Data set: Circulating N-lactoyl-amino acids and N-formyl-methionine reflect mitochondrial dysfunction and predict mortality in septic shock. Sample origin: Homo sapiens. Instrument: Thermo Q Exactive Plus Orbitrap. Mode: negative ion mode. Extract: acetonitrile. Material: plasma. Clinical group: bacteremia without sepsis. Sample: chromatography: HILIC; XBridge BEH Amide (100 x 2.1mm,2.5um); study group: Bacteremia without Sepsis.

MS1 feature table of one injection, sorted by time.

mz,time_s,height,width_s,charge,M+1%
240.028,198,7.0e5,8,1,15
174.964,198,2.2e5,35,-,-
444.260,198,2.0e5,19,-,-
488.193,198,2.0e5,12,1,35
231.028,198,2.0e5,14,-,-
167.002,198,1.9e5,23,-,-
220.061,198,1.7e5,11,-,-
158.939,198,1.6e5,16,-,-
222.968,198,1.6e5,14,-,-
225.065,198,1.5e5,7,-,-
119.050,198,1.4e5,12,-,-
195.051,198,1.3e5,14,-,-
132.868,198,1.2e5,47,-,-
386.065,198,1.0e5,21,-,-
315.067,198,9.8e4,18,-,-
118.041,198,7.6e4,9,-,-
250.981,198,7.6e4,9,-,-
176.961,198,7.4e4,30,-,-
267.135,198,7.1e4,13,-,-
233.025,198,6.9e4,10,-,-
140.047,198,6.4e4,13,-,-
283.109,198,5.1e4,12,-,-
135.045,199,8.2e5,13,1,8
200.034,199,6.7e5,8,-,-
198.059,199,4.3e5,8,-,-
249.088,199,2.6e5,12,-,-
197.045,199,2.5e5,12,-,-
552.129,199,2.3e5,21,1,28
134.037,199,1.8e5,13,-,-
158.082,199,1.8e5,20,-,-
207.029,199,1.6e5,8,-,-
347.038,199,1.4e5,8,-,-
130.957,199,1.4e5,43,-,-
260.044,199,1.0e5,9,-,-
402.236,199,9.2e4,10,-,-
184.005,199,9.0e4,5,-,-
266.038,199,8.7e4,7,-,-
123.902,199,8.6e4,20,-,-
132.954,199,7.4e4,8,-,-
216.993,199,6.4e4,12,-,-
208.935,201,7.3e5,11,-,-
220.971,201,4.1e5,16,-,-
267.035,201,3.8e5,9,-,-
210.932,201,2.7e5,13,-,-
315.042,201,2.6e5,18,-,-
171.052,201,2.3e5,7,-,-
202.032,201,2.3e5,7,-,-
313.070,201,2.3e5,15,-,-
276.978,201,1.8e5,15,-,-
214.997,201,1.7e5,17,-,-
312.908,201,1.7e5,19,-,-
251.945,201,1.1e5,28,-,-
277.089,201,9.1e4,9,-,-
128.047,201,8.8e4,7,-,-
530.280,201,7.4e4,6,-,-
278.975,201,7.2e4,11,-,-
321.001,201,6.8e4,7,-,-
165.055,201,6.2e4,6,-,-
189.057,201,5.9e4,9,-,-
443.257,202,7.2e5,19,-,-
330.919,202,5.0e5,14,1,27
252.942,202,4.1e5,28,-,-
528.263,202,3.9e5,13,1,30
346.092,202,2.7e5,8,-,-
445.253,202,2.6e5,19,-,-
310.116,202,1.9e5,9,-,-
367.055,202,1.5e5,8,-,-
181.131,202,9.8e4,11,-,-
475.233,202,8.3e4,19,-,-
314.905,202,8.1e4,17,-,-
241.049,202,7.9e4,21,-,-
209.934,202,7.0e4,12,-,-
369.052,202,6.4e4,7,-,-
106.042,202,6.3e4,16,-,-
254.939,203,1.6e5,28,-,-
329.922,203,1.0e5,18,-,-
348.089,203,8.4e4,7,-,-
253.942,203,7.4e4,28,-,-
282.052,204,1.1e5,7,-,-
234.931,204,9.5e4,29,-,-
276.055,204,8.8e4,10,-,-
153.019,204,7.6e4,24,-,-
387.025,204,5.4e4,6,-,-
331.078,204,5.4e4,7,-,-
245.078,205,9.5e5,10,1,10
253.019,205,2.1e5,11,-,-
305.099,205,1.5e5,8,-,-
385.028,205,1.3e5,8,-,-
257.925,205,5.8e4,22,-,-
232.925,205,5.7e4,21,-,-
246.113,205,5.1e4,7,-,-
945.009,205,4.9e4,15,-,-
162.042,205,4.8e4,11,-,-
288.996,205,4.4e4,7,-,-
185.022,207,8.6e5,11,1,6
114.031,207,6.7e5,10,-,-
193.013,207,6.4e5,8,-,-
97.005,207,4.5e5,10,-,-
158.119,207,1.9e5,8,-,-
197.032,207,1.3e5,8,-,-
248.023,207,1.2e5,12,-,-
158.034,207,1.2e5,10,-,-
276.931,207,9.5e4,23,-,-
135.012,207,5.9e4,19,-,-
305.055,208,8.9e5,10,1,12
195.010,208,2.1e5,10,-,-
137.036,208,1.2e5,11,-,-
172.958,208,6.6e4,23,-,-
140.010,208,5.4e4,10,-,-
200.951,208,5.3e4,22,-,-
583.256,208,4.3e4,6,-,-
293.055,209,3.4e5,9,1,12
257.078,209,2.9e5,9,-,-
258.921,209,2.5e5,24,-,-
231.010,210,5.0e4,10,-,-
259.921,210,4.7e4,18,-,-
107.050,211,4.6e5,27,-,-
619.289,213,8.4e4,6,-,-
106.043,213,5.8e4,12,-,-
215.015,214,9.0e5,9,1,6
344.164,214,1.3e5,5,-,-
332.077,214,1.1e5,9,-,-
278.055,214,5.2e4,7,-,-
346.160,214,5.1e4,5,-,-
411.108,214,5.0e4,6,-,-
180.053,215,1.1e5,10,-,-
595.289,215,6.8e4,4,-,-
156.103,215,5.3e4,7,-,-
135.066,216,3.6e5,10,-,-
195.114,216,1.0e5,9,-,-
262.620,218,1.4e5,7,-,-
336.160,218,1.2e5,6,2,38
156.067,218,9.4e4,20,-,-
445.208,218,7.5e4,6,-,-
462.177,219,1.0e6,6,1,25
611.380,219,2.3e5,9,1,42
280.993,219,1.7e5,7,-,-
318.967,219,1.4e5,7,-,-
282.991,219,1.4e5,7,-,-
316.970,219,1.2e5,7,-,-
243.135,219,1.1e5,6,-,-
199.954,219,8.4e4,24,-,-
335.102,219,8.2e4,7,-,-
242.044,219,6.8e4,7,-,-
138.988,219,5.1e4,17,-,-
85.005,220,1.1e6,46,-,-
511.255,220,9.6e5,7,1,29
198.954,220,8.1e5,26,-,-
350.088,220,6.5e5,6,1,16
139.985,220,6.0e5,9,-,-
166.018,220,5.3e5,28,-,-
252.088,220,5.0e5,7,1,12
167.035,220,4.4e5,10,1,8
197.958,220,1.8e5,26,-,-
217.062,220,7.7e4,6,-,-
290.776,220,6.1e4,21,-,-
317.667,220,4.4e4,5,-,-
125.946,221,1.4e5,28,-,-
233.045,221,8.6e4,12,-,-
106.923,221,8.6e4,24,-,-
125.001,221,6.3e4,9,-,-
91.967,221,6.1e4,18,-,-
329.483,221,5.7e4,22,-,-
146.028,221,5.3e4,5,-,-
242.961,221,4.8e4,7,-,-
839.336,221,4.3e4,11,-,-
72.943,223,9.3e5,23,-,-
70.946,223,9.2e5,23,-,-
302.115,223,9.0e5,5,-,-
299.080,223,7.9e5,5,1,13
168.030,223,7.7e5,6,1,7
140.976,223,5.2e5,27,1,10
87.973,223,4.0e5,26,-,-
126.031,223,3.1e5,16,-,-
89.970,223,2.8e5,28,-,-
195.976,223,2.8e5,23,-,-
264.101,223,2.5e5,5,-,-
193.979,223,2.3e5,21,-,-
74.940,223,2.3e5,27,-,-
288.778,223,2.3e5,18,-,-
127.051,223,2.0e5,6,-,-
144.970,223,1.9e5,27,-,-
429.241,223,1.8e5,5,-,-
197.973,223,1.3e5,27,-,-
123.949,223,1.3e5,31,-,-
296.617,223,1.2e5,8,-,-
280.115,223,8.6e4,8,-,-
126.056,223,8.2e4,6,-,-
108.920,223,8.1e4,24,-,-
287.078,223,8.0e4,6,-,-
118.023,223,7.7e4,12,-,-
291.210,223,7.1e4,7,-,-
99.926,223,5.6e4,24,-,-
133.061,223,5.6e4,8,-,-
695.332,223,5.2e4,15,-,-
88.012,223,5.0e4,16,-,-
330.481,223,4.9e4,7,-,-
355.985,223,4.3e4,15,-,-
112.986,224,1.1e6,11,-,-
116.035,224,9.4e5,11,1,11
128.035,224,8.7e5,8,-,-
222.077,224,8.2e5,6,-,-
196.029,224,6.3e5,6,-,-
112.999,224,5.7e5,10,-,-
145.051,224,4.2e5,10,-,-
261.007,224,3.7e5,5,-,-
105.019,224,3.7e5,12,-,-
119.045,224,3.6e5,12,-,-
241.119,224,3.4e5,11,-,-
411.202,224,3.3e5,7,1,30
279.233,224,3.0e5,17,-,-
108.029,224,2.7e5,8,-,-
173.082,224,2.6e5,10,-,-
159.066,224,2.6e5,10,-,-
258.992,224,2.3e5,7,-,-
187.098,224,2.1e5,10,-,-
297.061,224,2.0e5,7,-,-
163.040,224,1.6e5,5,-,-
121.033,224,1.4e5,7,-,-
331.192,224,1.4e5,4,-,-
123.048,224,1.2e5,12,-,-
337.168,224,1.2e5,6,-,-
114.056,224,8.7e4,13,-,-
120.049,224,8.6e4,10,-,-
90.011,224,8.0e4,11,-,-
157.050,224,7.9e4,21,-,-
79.957,225,1.1e6,5,-,-
247.099,225,1.0e6,5,-,-
93.997,225,9.8e5,4,-,-
144.030,225,8.6e5,5,-,-
250.118,225,8.2e5,4,-,-
88.004,225,7.7e5,12,-,-
105.053,225,7.4e5,7,-,-
78.986,225,7.3e5,5,-,-
152.002,225,7.1e5,5,-,-
357.083,225,6.7e5,6,1,17
158.082,225,6.6e5,6,-,-
145.014,225,6.5e5,10,-,-
131.035,225,6.4e5,14,-,-
142.051,225,6.3e5,13,1,11
183.139,225,6.2e5,4,-,-
273.007,225,6.0e5,5,-,-
144.067,225,5.3e5,7,-,-
231.992,225,5.2e5,4,-,-
177.023,225,5.2e5,7,-,-
106.981,225,5.2e5,5,-,-
217.035,225,4.7e5,5,-,-
349.202,225,4.7e5,6,1,19
125.991,225,4.6e5,4,-,-
283.264,225,3.7e5,17,1,27
383.148,225,3.3e5,5,-,-
172.062,225,3.1e5,5,-,-
130.051,225,3.1e5,11,-,-
281.249,225,3.0e5,17,-,-
129.037,225,2.6e5,5,-,-
112.040,225,2.5e5,10,-,-
275.094,225,2.5e5,6,-,-
234.080,225,2.4e5,5,-,-
295.051,225,2.4e5,4,-,-
224.056,225,2.3e5,4,-,-
196.047,225,2.3e5,4,-,-
143.035,225,2.2e5,10,-,-
201.113,225,2.2e5,6,-,-
112.015,225,2.2e5,11,-,-
186.114,225,2.0e5,5,-,-
137.024,225,2.0e5,19,-,-
208.062,225,1.9e5,8,-,-
186.984,225,1.9e5,4,-,-
137.987,225,1.9e5,10,-,-
297.048,225,1.5e5,6,-,-
127.015,225,1.5e5,21,-,-
269.212,225,1.0e5,11,-,-
507.224,225,1.0e5,8,-,-
171.066,225,1.0e5,10,-,-
174.077,225,1.0e5,5,-,-
373.114,225,9.7e4,12,-,-
122.025,225,9.7e4,33,-,-
91.051,225,8.8e4,22,-,-
157.062,225,8.2e4,13,-,-
156.030,225,8.1e4,8,-,-
253.217,225,7.5e4,18,-,-
185.082,225,7.1e4,10,-,-
199.097,225,7.0e4,6,-,-
180.034,226,8.5e5,5,-,-
158.046,226,7.1e5,6,-,-
129.056,226,6.4e5,23,1,11
253.083,226,5.0e5,5,-,-
74.025,226,3.9e5,17,-,-
232.028,226,3.5e5,5,-,-
189.004,226,3.3e5,10,-,-
221.030,226,3.2e5,6,-,-
139.051,226,2.9e5,10,-,-
305.055,226,2.3e5,7,-,-
250.039,226,1.9e5,13,-,-
215.010,226,1.8e5,58,-,-
290.644,226,1.8e5,6,-,-
187.061,226,1.5e5,10,-,-
155.046,226,1.4e5,6,-,-
143.071,226,1.3e5,58,-,-
253.145,226,1.1e5,13,-,-
110.025,226,1.0e5,22,-,-
316.660,226,9.2e4,7,-,-
259.130,226,9.0e4,5,-,-
154.051,226,7.0e4,8,-,-
171.103,226,6.7e4,39,-,-
240.064,226,6.7e4,8,-,-
195.811,227,8.9e5,5,-,-
199.805,227,5.5e5,14,-,-
171.043,227,4.8e5,7,-,-
232.087,227,3.9e5,7,-,-
238.044,227,3.6e5,6,-,-
100.004,227,3.5e5,7,-,-
307.119,227,3.2e5,8,-,-
235.106,227,3.0e5,7,-,-
128.047,227,2.4e5,7,-,-
276.018,227,1.9e5,10,-,-
590.300,227,1.8e5,6,-,-
427.197,227,1.6e5,7,-,-
173.040,227,1.4e5,7,-,-
311.995,227,1.4e5,6,-,-
520.139,227,1.3e5,6,-,-
168.041,227,1.3e5,7,-,-
161.063,227,1.3e5,8,-,-
303.652,227,1.1e5,8,-,-
337.058,227,1.0e5,5,-,-
123.020,227,7.5e4,14,-,-
220.887,227,6.5e4,24,-,-
118.969,227,6.2e4,21,-,-
493.244,227,5.0e4,11,-,-
265.110,228,8.6e5,6,1,9
163.007,228,8.0e5,6,-,-
381.132,228,7.5e5,11,1,21
135.066,228,6.1e5,8,-,-
226.024,228,5.8e5,6,-,-
206.017,228,3.5e5,6,-,-
355.104,228,3.4e5,12,-,-
179.028,228,2.4e5,8,-,-
287.090,228,1.9e5,10,-,-
369.083,228,1.9e5,8,-,-
243.160,228,1.7e5,8,-,-
259.013,228,1.5e5,7,-,-
293.105,228,1.4e5,10,-,-
230.022,228,1.4e5,5,-,-
136.040,228,1.3e5,10,-,-
631.241,228,1.3e5,6,-,-
495.260,228,1.1e5,17,-,-
97.030,228,9.7e4,5,-,-
261.079,228,9.0e4,8,-,-
96.960,228,5.2e4,10,-,-
216.981,230,1.0e6,5,-,-
361.151,230,9.4e5,11,1,18
493.229,230,8.9e5,5,1,26
354.072,230,6.5e5,6,-,-
312.073,230,6.2e5,5,-,-
266.060,230,6.2e5,10,1,17
147.047,230,6.2e5,11,-,-
232.976,230,6.1e5,5,-,-
303.002,230,5.4e5,5,-,-
497.276,230,5.3e5,7,1,24
210.932,230,4.7e5,6,-,-
130.087,230,4.0e5,7,-,-
261.088,230,3.6e5,5,-,-
261.001,230,3.0e5,7,-,-
173.093,230,1.8e5,8,-,-
146.051,230,1.7e5,10,-,-
397.127,230,1.6e5,13,-,-
309.652,230,1.5e5,7,-,-
357.119,230,1.4e5,13,-,-
255.035,230,1.3e5,7,-,-
325.165,230,1.2e5,6,-,-
219.068,230,1.0e5,6,-,-
262.998,230,1.0e5,6,-,-
248.064,230,1.0e5,11,-,-
161.842,230,8.8e4,8,-,-
235.068,230,8.8e4,7,-,-
597.365,230,8.0e4,5,-,-
277.090,230,6.3e4,7,-,-
142.998,230,6.1e4,11,-,-
260.005,230,5.7e4,5,-,-
323.116,230,5.1e4,7,-,-
162.842,231,8.1e5,10,-,-
164.840,231,7.2e5,8,-,-
229.048,231,6.8e5,11,-,-
536.134,231,6.1e5,7,1,26
98.967,231,3.9e5,16,-,-
166.835,231,3.2e5,8,-,-
262.039,231,2.8e5,6,-,-
197.045,231,2.6e5,7,-,-
164.056,231,2.6e5,7,-,-
100.023,231,2.5e5,6,-,-
231.045,231,2.5e5,11,-,-
343.140,231,2.4e5,7,-,-
116.972,231,1.7e5,21,-,-
144.012,231,1.5e5,4,-,-
481.245,231,1.5e5,12,-,-
209.934,231,1.4e5,6,-,-
190.018,231,1.3e5,7,-,-
219.037,231,1.2e5,8,-,-
233.155,231,1.1e5,5,-,-
314.151,231,1.1e5,12,-,-
